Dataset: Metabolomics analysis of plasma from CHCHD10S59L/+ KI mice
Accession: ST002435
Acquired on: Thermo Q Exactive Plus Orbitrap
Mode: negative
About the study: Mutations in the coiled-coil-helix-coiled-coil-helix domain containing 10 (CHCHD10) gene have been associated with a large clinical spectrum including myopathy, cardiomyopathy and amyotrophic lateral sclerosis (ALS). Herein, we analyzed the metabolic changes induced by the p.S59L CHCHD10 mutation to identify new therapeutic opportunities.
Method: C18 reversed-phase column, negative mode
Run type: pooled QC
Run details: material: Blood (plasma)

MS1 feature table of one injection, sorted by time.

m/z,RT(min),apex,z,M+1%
848.531,14.65,1.5e5,-,-
429.155,14.67,3.2e5,-,-
362.171,14.68,2.0e5,1,20
114.933,14.68,6.9e5,-,-
331.265,14.69,3.5e5,1,22
497.142,14.69,2.0e5,-,-
342.873,14.69,2.0e5,-,-
831.597,14.71,1.6e5,-,-
754.489,14.73,3.5e5,-,-
131.034,14.73,2.0e5,-,-
100.925,14.74,4.3e5,-,-
832.608,14.74,2.6e5,-,-
722.462,14.74,1.6e5,1,48
145.924,14.74,2.4e5,-,-
755.492,14.74,1.5e5,1,48
832.537,14.75,2.1e5,1,39
583.382,14.75,1.8e5,-,-
341.180,14.76,1.9e5,-,-
736.139,14.76,6.0e5,-,-
100.932,14.77,7.0e5,-,-
104.953,14.77,1.8e5,-,-
737.142,14.78,3.7e5,-,-
327.255,14.79,6.5e5,1,23
328.904,14.79,2.5e5,-,-
313.239,14.80,7.6e5,1,18
117.924,14.80,5.6e5,-,-
97.930,14.80,2.0e5,-,-
582.378,14.81,4.4e5,-,-
830.593,14.81,2.9e5,-,-
114.933,14.81,7.0e5,-,-
100.925,14.81,5.0e5,-,-
834.553,14.81,3.5e5,1,45
307.265,14.82,1.9e5,1,20
804.577,14.83,1.8e5,-,-
407.317,14.85,2.0e5,1,31
114.933,14.86,6.4e5,-,-
467.287,14.86,2.3e5,-,-
597.305,14.86,2.1e5,-,-
433.334,14.87,2.7e5,1,28
134.894,14.87,2.2e5,-,-
89.023,14.88,7.2e5,1,4
114.989,14.89,2.0e5,-,-
850.547,14.89,1.7e5,-,-
146.960,14.89,5.4e5,-,-
100.925,14.92,4.9e5,-,-
115.907,14.94,2.1e5,-,-
353.270,14.94,3.3e5,1,28
339.255,14.94,1.9e5,-,-
114.933,14.95,6.6e5,-,-
830.521,14.95,2.2e5,-,-
437.307,14.96,8.2e5,1,28
355.322,14.96,5.0e5,1,26
100.925,14.96,4.7e5,-,-
97.930,14.98,1.9e5,-,-
496.275,14.98,1.9e5,-,-
802.562,14.99,2.4e5,-,-
142.928,15.00,1.7e5,-,-
114.933,15.01,6.3e5,-,-
100.925,15.01,5.4e5,-,-
653.302,15.01,6.5e5,-,-
102.956,15.01,4.9e5,-,-
173.925,15.02,4.7e5,-,-
786.844,15.02,2.0e5,-,-
101.923,15.03,1.8e5,-,-
712.840,15.05,1.7e5,-,-
412.193,15.07,2.8e5,1,30
555.215,15.08,4.3e5,-,-
515.122,15.08,3.4e5,-,-
419.240,15.08,7.3e5,1,24
351.252,15.09,9.6e5,1,21
487.227,15.09,4.6e5,-,-
623.202,15.09,2.7e5,1,35
691.190,15.09,2.6e5,-,-
449.295,15.09,1.9e5,1,35
759.178,15.09,1.6e5,1,37
413.223,15.09,6.0e5,1,24
549.198,15.09,4.1e5,1,26
470.198,15.09,4.0e5,1,33
617.185,15.09,4.0e5,1,31
431.195,15.09,3.7e5,1,29
428.188,15.09,2.5e5,1,32
481.210,15.10,4.7e5,1,28
448.138,15.10,4.8e5,-,-
685.173,15.10,3.0e5,-,-
114.989,15.10,2.5e5,-,-
753.161,15.10,2.4e5,-,-
359.190,15.10,1.9e5,-,-
100.925,15.11,4.4e5,-,-
281.143,15.12,1.8e5,-,-
89.023,15.14,8.0e5,-,-
429.214,15.14,2.2e5,-,-
100.932,15.14,2.6e5,-,-
375.294,15.14,4.1e5,1,22
596.394,15.14,3.0e5,-,-
97.930,15.17,2.1e5,-,-
393.172,15.19,3.7e5,-,-
260.917,15.19,1.8e5,-,-
309.280,15.20,4.0e5,1,20
146.922,15.22,1.6e5,-,-
100.925,15.22,5.2e5,-,-
567.281,15.22,1.8e5,-,-
499.294,15.24,9.8e5,-,-
702.253,15.24,1.7e5,-,-
326.188,15.25,6.5e5,-,-
566.278,15.25,5.7e5,-,-
860.569,15.25,4.3e5,1,38
634.266,15.25,2.3e5,1,39
580.340,15.26,2.9e5,-,-
114.989,15.27,2.0e5,-,-
115.932,15.28,3.2e5,-,-
409.312,15.29,1.8e5,1,36
100.925,15.31,4.8e5,-,-
862.583,15.31,1.6e5,1,49
131.034,15.32,4.3e5,-,-
237.117,15.33,4.0e5,-,-
479.302,15.34,2.2e5,-,-
327.181,15.34,1.6e5,-,-
89.023,15.37,6.8e5,-,-
668.065,15.37,5.2e5,-,-
832.606,15.37,2.3e5,-,-
114.933,15.38,5.6e5,-,-
830.593,15.38,2.3e5,-,-
114.989,15.38,2.1e5,-,-
97.930,15.39,2.1e5,-,-
355.286,15.39,3.7e5,1,23
858.553,15.40,5.1e5,1,51
114.989,15.40,2.3e5,-,-
114.989,15.42,2.0e5,-,-
100.925,15.43,4.8e5,-,-
664.066,15.43,2.0e5,-,-
341.270,15.44,2.4e5,-,-
114.989,15.44,1.8e5,-,-
383.354,15.47,2.3e5,1,27
101.023,15.50,2.7e5,-,-
114.933,15.51,5.7e5,-,-
100.932,15.52,6.3e5,-,-
100.925,15.52,5.1e5,-,-
146.923,15.52,1.6e5,-,-
157.011,15.53,1.6e5,-,-
114.989,15.53,2.2e5,-,-
802.562,15.56,2.6e5,-,-
564.346,15.57,9.8e5,1,38
862.583,15.62,9.4e5,1,47
100.925,15.63,4.8e5,1,9
417.341,15.63,3.7e5,1,34
844.572,15.63,2.6e5,1,64
669.067,15.63,1.6e5,-,-
362.238,15.65,1.9e5,-,-
97.930,15.71,2.0e5,-,-
114.989,15.72,2.1e5,-,-
89.023,15.73,6.0e5,-,-
472.232,15.73,2.3e5,-,-
443.230,15.75,2.2e5,1,36
603.374,15.75,1.9e5,-,-
566.278,15.76,5.0e5,-,-
97.930,15.76,1.8e5,-,-
90.932,15.77,3.7e5,-,-
115.932,15.77,2.8e5,-,-
112.997,15.77,1.7e5,-,-
115.907,15.77,2.1e5,-,-
634.266,15.78,2.4e5,-,-
567.281,15.78,1.8e5,-,-
621.438,15.80,3.5e5,1,38
114.989,15.80,2.3e5,-,-
385.315,15.81,1.0e6,1,27
146.923,15.84,1.6e5,-,-
405.194,15.85,2.7e5,-,-
114.989,15.86,1.7e5,-,-
89.023,15.87,6.4e5,-,-
97.930,15.87,2.1e5,-,-
804.577,15.87,1.8e5,-,-
842.557,15.88,2.8e5,-,-
114.989,15.89,1.7e5,-,-
114.989,15.93,1.9e5,-,-
269.213,15.94,1.7e5,-,-
846.588,15.95,5.8e5,-,-
97.930,15.95,2.1e5,-,-
114.989,15.96,1.6e5,-,-
847.592,15.97,3.1e5,-,-
100.932,15.97,2.7e5,-,-
187.097,15.99,2.1e5,-,-
114.989,15.99,2.0e5,-,-
114.933,15.99,4.5e5,-,-
859.535,15.99,1.7e5,-,-
114.989,16.00,2.0e5,-,-
113.023,16.02,1.8e5,-,-
117.924,16.03,5.3e5,-,-
744.565,16.05,2.4e5,1,41
97.930,16.05,2.4e5,-,-
114.989,16.07,1.9e5,-,-
819.560,16.09,2.4e5,-,-
536.389,16.10,6.2e5,-,-
100.932,16.10,2.6e5,-,-
745.552,16.14,4.1e5,-,-
465.305,16.14,3.7e5,-,-
114.989,16.15,1.9e5,-,-
115.907,16.15,3.3e5,-,-
746.555,16.15,2.1e5,-,-
130.983,16.16,2.5e5,-,-
146.923,16.16,1.9e5,-,-
